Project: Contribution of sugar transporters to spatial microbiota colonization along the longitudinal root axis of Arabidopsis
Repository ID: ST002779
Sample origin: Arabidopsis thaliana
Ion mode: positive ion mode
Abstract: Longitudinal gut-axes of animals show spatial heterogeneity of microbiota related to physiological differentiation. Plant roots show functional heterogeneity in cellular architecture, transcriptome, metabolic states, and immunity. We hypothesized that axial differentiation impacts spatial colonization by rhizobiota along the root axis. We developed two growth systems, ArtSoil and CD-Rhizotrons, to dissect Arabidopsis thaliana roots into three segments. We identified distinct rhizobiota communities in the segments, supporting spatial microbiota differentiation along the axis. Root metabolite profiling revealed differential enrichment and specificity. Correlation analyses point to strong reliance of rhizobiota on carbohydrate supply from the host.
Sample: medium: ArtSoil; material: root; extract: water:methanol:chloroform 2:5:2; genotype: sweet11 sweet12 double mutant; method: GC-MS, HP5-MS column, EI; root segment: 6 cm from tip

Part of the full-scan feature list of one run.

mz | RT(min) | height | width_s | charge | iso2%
114.0 | 13.56 | 1.6e4 | 2 | - | -
73.1 | 13.57 | 2.4e5 | 3 | 1 | -
147.1 | 13.57 | 2.0e5 | 3 | 1 | 12
133.0 | 13.57 | 2.4e4 | 3 | - | -
129.0 | 13.57 | 2.0e4 | 2 | - | -
217.1 | 13.58 | 5.8e5 | 2 | 1 | 10
232.1 | 13.58 | 6.0e4 | 2 | 1 | 11
450.2 | 13.58 | 5.2e4 | 1 | 1 | 22
305.1 | 13.58 | 3.5e4 | 2 | 1 | 19
191.1 | 13.58 | 3.3e4 | 2 | 1 | 12
257.1 | 13.58 | 2.4e4 | 2 | - | -
295.1 | 13.69 | 3.8e4 | 2 | 1 | 10
292.1 | 13.75 | 1.6e4 | 2 | 1 | 16
214.1 | 13.83 | 1.6e4 | 2 | 1 | -
334.2 | 13.85 | 2.0e4 | 2 | 1 | 16
204.1 | 13.87 | 2.1e4 | 2 | - | -
73.1 | 13.88 | 5.6e4 | 5 | - | -
429.1 | 13.89 | 5.6e4 | 2 | 1 | -
355.1 | 13.89 | 3.3e4 | 2 | 1 | 23
221.1 | 13.89 | 3.0e4 | 2 | 1 | 15
341.0 | 13.89 | 2.3e4 | 2 | 1 | 24
431.1 | 13.89 | 1.7e4 | 2 | 1 | 14
281.0 | 13.89 | 1.7e4 | 2 | 1 | 19
204.1 | 13.97 | 2.9e4 | 2 | 1 | 12
73.1 | 14.01 | 9.5e4 | 2 | 1 | -
211.0 | 14.01 | 2.4e4 | 2 | 1 | 17
273.1 | 14.01 | 1.7e5 | 2 | 1 | 11
347.1 | 14.01 | 4.3e4 | 2 | 1 | 19
375.1 | 14.01 | 4.1e4 | 2 | 1 | 16
363.1 | 14.01 | 4.0e4 | 2 | 1 | 16
465.2 | 14.01 | 2.0e4 | 2 | 1 | 22
149.0 | 14.01 | 1.8e4 | 3 | 1 | 8
258.2 | 14.08 | 4.4e4 | 2 | 1 | 7
285.2 | 14.09 | 2.9e4 | 2 | 1 | 7
117.0 | 14.09 | 2.5e4 | 2 | 1 | -
290.1 | 14.28 | 2.4e4 | 2 | 1 | 12
73.1 | 14.29 | 5.8e4 | 3 | 1 | -
173.0 | 14.29 | 1.6e4 | 2 | 1 | 13
221.1 | 14.39 | 1.7e4 | 2 | 1 | 15
245.1 | 14.39 | 3.3e4 | 2 | 1 | 12
